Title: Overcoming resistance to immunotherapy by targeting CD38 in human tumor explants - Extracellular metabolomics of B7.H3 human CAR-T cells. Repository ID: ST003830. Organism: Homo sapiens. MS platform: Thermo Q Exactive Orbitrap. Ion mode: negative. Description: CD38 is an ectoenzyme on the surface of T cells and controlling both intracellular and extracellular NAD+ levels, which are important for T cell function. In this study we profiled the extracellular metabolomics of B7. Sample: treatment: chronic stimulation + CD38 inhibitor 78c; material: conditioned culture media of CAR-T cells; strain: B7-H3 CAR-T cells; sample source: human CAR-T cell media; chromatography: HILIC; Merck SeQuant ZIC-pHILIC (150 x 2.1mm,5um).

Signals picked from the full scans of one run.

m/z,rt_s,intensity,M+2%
481.117,477,8.7e5,-
234.061,477,6.0e5,-
476.869,477,5.5e5,-
480.120,477,5.3e5,-
365.090,477,3.9e5,-
715.810,477,3.5e5,-
389.167,477,3.5e5,-
327.037,477,3.2e5,-
204.056,477,2.9e5,-
480.101,477,2.8e5,-
468.103,478,2.1e6,-
377.088,478,1.8e6,-
151.996,478,1.6e6,-
337.094,478,1.4e6,-
278.981,478,1.3e6,-
135.945,478,1.1e6,-
153.016,478,1.1e6,-
379.086,478,1.1e6,-
364.069,478,9.9e5,-
349.058,478,9.8e5,-
162.040,478,9.4e5,-
317.051,478,9.3e5,-
307.083,478,8.8e5,-
367.136,478,6.0e5,-
116.928,478,5.8e5,-
472.081,478,4.6e5,-
348.062,478,3.9e5,-
126.998,478,3.7e5,-
377.072,478,3.6e5,-
548.171,478,3.4e5,-
324.065,478,3.3e5,-
122.975,478,3.1e5,-
306.099,478,3.1e5,-
435.095,478,3.1e5,-
277.073,479,2.3e6,-
348.074,479,2.1e6,-
85.029,479,1.5e6,-
367.081,479,1.4e6,-
367.124,479,9.8e5,-
396.095,479,6.8e5,-
276.077,479,6.1e5,-
242.051,479,5.4e5,-
396.083,479,5.1e5,-
308.098,479,4.9e5,-
275.057,479,3.7e5,-
383.065,479,3.1e5,-
129.019,480,2.4e6,-
215.032,480,1.9e6,-
149.045,480,1.5e6,-
397.079,480,1.5e6,-
445.082,480,1.4e6,-
293.051,480,1.4e6,-
422.111,480,7.2e5,-
269.087,480,6.8e5,-
580.130,480,6.1e5,-
553.160,480,5.8e5,-
289.960,480,5.2e5,-
95.014,480,5.1e5,-
290.051,480,4.3e5,-
531.127,480,4.1e5,-
359.119,480,4.1e5,-
336.098,480,3.6e5,-
209.030,480,3.5e5,-
546.170,480,3.5e5,-
657.151,480,3.0e5,-
471.078,482,1.9e6,-
282.033,482,1.6e6,-
378.072,482,1.5e6,-
165.040,482,1.3e6,-
380.072,482,9.5e5,-
547.167,482,9.2e5,-
172.997,482,6.8e5,-
463.092,482,6.2e5,-
217.029,482,6.2e5,-
358.046,482,5.2e5,-
91.778,482,4.5e5,-
444.085,482,3.9e5,-
393.102,482,3.8e5,-
453.105,482,2.8e5,-
359.042,483,1.9e6,-
262.056,483,1.1e6,-
470.082,483,9.6e5,-
187.041,483,6.8e5,-
393.083,483,6.4e5,-
411.094,483,6.3e5,-
434.110,483,5.3e5,-
347.078,483,5.2e5,-
406.079,483,4.8e5,-
305.000,483,3.9e5,-
170.987,483,3.8e5,-
659.129,483,3.4e5,-
375.091,483,3.4e5,-
566.134,483,2.9e5,-
405.066,483,2.9e5,-
273.025,483,2.8e5,-
829.111,483,2.8e5,-
492.103,484,1.3e6,-
616.087,484,7.7e5,-
218.030,484,7.6e5,-
351.109,484,6.9e5,-
366.072,484,6.6e5,-
148.991,484,3.8e5,-
80.965,484,3.0e5,-
392.080,484,2.8e5,-
409.079,484,2.8e5,-
352.105,485,2.8e6,-
272.088,485,2.0e6,-
394.079,485,1.9e6,-
131.035,485,1.5e6,-
205.052,485,1.2e6,-
351.057,485,7.8e5,-
511.110,485,7.7e5,-
284.038,485,5.9e5,-
103.999,485,5.8e5,-
510.129,485,5.4e5,-
277.085,485,5.3e5,-
97.029,485,5.1e5,-
320.079,485,5.0e5,-
206.030,485,4.9e5,-
127.999,485,4.9e5,-
285.025,485,4.5e5,-
288.052,485,4.2e5,-
371.082,485,3.8e5,-
205.035,485,3.6e5,-
124.040,485,3.4e5,-
284.032,485,3.3e5,-
315.092,485,3.2e5,-
72.993,485,3.1e5,-
499.140,485,3.1e5,-
550.057,485,2.8e5,-
446.084,485,2.7e5,-
125.024,486,1.5e6,-
95.980,486,1.0e6,-
348.098,486,5.7e5,-
229.035,486,5.6e5,-
110.024,486,3.9e5,-
447.095,486,3.7e5,-
132.018,486,2.8e5,-
102.056,487,1.6e6,-
511.127,487,6.4e5,-
395.099,487,6.2e5,-
164.056,487,5.0e5,-
200.104,487,4.9e5,-
383.113,487,3.8e5,-
349.094,489,1.9e6,-
153.067,489,1.4e6,-
76.970,489,1.4e6,-
123.056,489,9.4e5,-
450.104,489,9.2e5,-
255.062,489,9.1e5,-
360.062,489,7.8e5,-
481.100,489,7.1e5,-
331.084,489,5.4e5,-
548.058,489,4.6e5,-
319.067,489,4.3e5,-
419.034,489,3.5e5,-
88.988,489,3.4e5,-
99.045,489,3.3e5,-
295.079,489,2.8e5,-
213.051,490,1.9e6,11
91.040,490,1.6e6,-
304.042,490,8.8e5,-
146.082,490,3.5e5,-
395.063,490,2.8e5,-
539.122,491,4.4e5,-
538.125,491,3.4e5,-
403.116,491,3.3e5,-
204.014,491,2.9e5,-
321.063,491,2.8e5,-
407.082,491,2.7e5,-
190.072,492,1.1e6,-
172.001,492,5.2e5,-
404.063,492,4.3e5,-
330.051,493,7.0e5,-
455.047,493,4.4e5,-
336.074,493,4.0e5,-
447.061,493,3.8e5,-
151.984,493,3.5e5,-
371.986,493,3.4e5,-
335.078,493,3.2e5,-
504.079,493,2.9e5,-
139.015,493,2.8e5,-
331.047,494,2.9e6,-
362.053,494,2.2e6,-
409.024,494,1.7e6,-
478.136,494,1.1e6,-
290.033,494,8.5e5,-
326.090,494,5.6e5,-
417.010,494,4.9e5,-
343.088,494,4.5e5,-
487.002,494,4.4e5,-
372.970,494,3.6e5,-
375.056,494,3.4e5,-
477.140,494,3.0e5,-
533.024,494,2.7e5,-
416.014,494,2.7e5,-
247.093,495,7.9e5,-
344.975,495,6.0e5,-
362.986,495,5.6e5,-
408.028,495,4.4e5,-
132.030,495,3.9e5,-
294.009,495,3.3e5,-
291.065,495,3.2e5,-
243.061,495,2.8e5,-
243.050,497,1.3e6,-
368.124,497,9.0e5,-
116.983,497,6.6e5,-
189.004,497,5.4e5,-
198.954,497,4.2e5,-
204.998,497,3.2e5,-
433.079,497,2.8e5,-
503.112,497,2.7e5,-
348.080,498,9.5e5,-
334.058,498,8.2e5,-
200.067,498,7.7e5,-
462.105,498,6.1e5,-
454.120,498,6.0e5,-
272.077,498,5.2e5,-
320.061,498,5.0e5,-
173.081,498,4.9e5,-
273.061,498,2.8e5,-
200.056,499,2.8e6,-
380.100,499,9.8e5,-
345.027,499,9.2e5,-
363.022,499,9.1e5,-
480.153,499,7.6e5,-
389.072,499,4.3e5,-
165.019,499,4.3e5,-
166.034,499,4.3e5,-
179.018,499,3.6e5,-
377.062,499,3.1e5,-
97.004,499,2.9e5,-
245.114,500,1.5e6,-
372.114,500,8.6e5,-
370.061,500,7.5e5,-
363.073,500,6.4e5,-
230.066,500,4.6e5,-
451.125,500,4.5e5,-
369.084,500,3.2e5,-
309.099,500,2.7e5,-
495.115,501,1.4e6,-
381.084,501,1.2e6,-
181.062,501,4.9e5,-
346.117,501,4.2e5,-
380.088,501,3.8e5,-
319.078,501,3.7e5,-
334.074,501,2.9e5,-
376.049,501,2.7e5,-
370.140,502,1.7e6,-
350.089,502,7.5e5,-
96.977,502,7.1e5,-
494.119,502,3.6e5,-
399.131,502,2.9e5,-
114.031,503,8.4e5,-
271.959,503,7.9e5,-
163.061,503,7.0e5,-
370.014,503,5.8e5,-
372.012,503,5.3e5,-
178.844,503,5.0e5,-
91.022,503,4.9e5,-
180.842,503,4.9e5,-
167.082,503,3.1e5,-
254.881,503,3.0e5,-
201.040,505,2.5e6,-
207.068,505,1.2e6,-
284.048,505,1.1e6,-
269.961,505,7.9e5,-
294.082,505,7.8e5,-
128.983,505,6.1e5,-
345.103,505,5.9e5,-
391.115,505,5.0e5,-
373.069,505,4.7e5,-
247.994,505,4.6e5,-
224.762,505,4.5e5,-
345.074,505,3.7e5,-
475.109,505,3.0e5,-
267.034,505,2.8e5,-
220.766,505,2.7e5,-
140.919,506,8.5e5,-
282.975,506,8.3e5,-
142.917,506,8.1e5,-
178.815,506,7.0e5,-
280.977,506,7.0e5,-
290.990,506,5.0e5,-
239.030,506,4.4e5,-
288.992,506,4.3e5,-
366.969,506,4.3e5,-
219.175,506,3.9e5,-
246.946,506,3.5e5,-
224.940,506,3.4e5,-
109.040,506,3.2e5,-
252.883,506,2.8e5,-
212.056,507,2.7e6,-
98.967,507,1.3e6,-
260.943,507,4.8e5,-
304.680,507,4.7e5,-
364.971,507,4.3e5,-
365.083,507,3.8e5,-
180.813,507,3.8e5,-
302.682,507,3.2e5,-
306.677,507,2.9e5,-
122.072,507,2.9e5,-
130.087,508,2.9e6,-
354.108,508,2.3e6,-
133.014,508,2.2e6,-
245.043,508,1.7e6,-
176.817,508,5.8e5,-
258.945,508,5.6e5,-
242.950,508,5.5e5,-
244.948,508,4.5e5,-
226.938,508,4.0e5,-
323.042,508,3.1e5,-
195.810,509,2.3e6,-
199.804,509,1.6e6,-
172.072,509,7.8e5,-
331.053,509,7.6e5,-
222.764,509,5.6e5,-
117.036,509,5.4e5,-
185.056,509,5.3e5,-
333.068,509,4.7e5,-
158.045,509,3.2e5,-
127.076,509,2.9e5,-
269.013,510,1.8e6,-
136.891,510,1.5e6,-
245.125,510,1.0e6,-
351.054,510,8.9e5,-
135.022,510,6.9e5,-
246.964,510,6.6e5,-
244.966,510,5.3e5,-
317.108,510,5.3e5,-
268.017,510,3.9e5,-
316.980,510,2.9e5,-
214.955,512,1.5e6,-
216.953,512,1.3e6,-
238.007,512,7.7e5,-
144.030,512,6.2e5,-
266.930,512,5.2e5,-
343.033,512,5.0e5,-
222.998,512,4.7e5,-
341.018,513,2.1e6,-
163.031,513,1.3e6,-
321.044,513,1.1e6,-
192.988,513,1.1e6,-
301.077,513,6.8e5,-
184.985,513,4.4e5,-
194.985,513,4.1e5,-
163.079,513,2.9e5,-
329.072,514,2.7e6,-
271.066,514,2.2e6,-
233.047,514,1.8e6,-
117.019,514,1.6e6,-
349.038,514,1.5e6,-
313.022,514,1.5e6,-
135.894,514,6.3e5,-
222.980,514,5.1e5,-
201.802,514,4.6e5,-
101.004,514,4.4e5,-
333.026,514,2.9e5,-
266.998,515,1.4e6,-
277.037,515,9.7e5,-
317.031,515,8.6e5,-
383.026,515,4.2e5,-
160.842,516,2.2e6,-
262.061,516,2.2e6,-
315.092,516,1.8e6,-
293.068,516,1.8e6,-
220.983,516,1.6e6,-
203.036,516,1.3e6,-
386.089,516,9.9e5,-
208.985,516,8.5e5,-
161.026,516,8.5e5,-
369.012,516,8.5e5,-
247.026,516,8.4e5,-
132.868,516,8.2e5,-
233.077,516,7.9e5,-
419.066,516,7.3e5,-
414.084,516,6.7e5,-
355.051,516,6.1e5,-
266.001,516,6.0e5,-
325.058,516,5.6e5,-
290.056,516,4.6e5,-
305.032,516,4.6e5,-
76.763,516,4.3e5,-
247.062,516,4.0e5,-
98.025,516,3.9e5,-
369.121,517,1.8e6,-
363.037,517,1.3e6,-
531.136,517,1.2e6,-
495.096,517,1.2e6,-
185.009,517,9.2e5,-
449.074,517,9.1e5,-
477.068,517,9.1e5,-
510.131,517,7.7e5,-
467.102,517,7.4e5,-
189.021,517,6.8e5,-
188.056,517,5.7e5,-
189.040,518,1.7e6,-
447.061,518,9.6e5,-
202.035,518,8.8e5,-
291.065,518,7.3e5,-
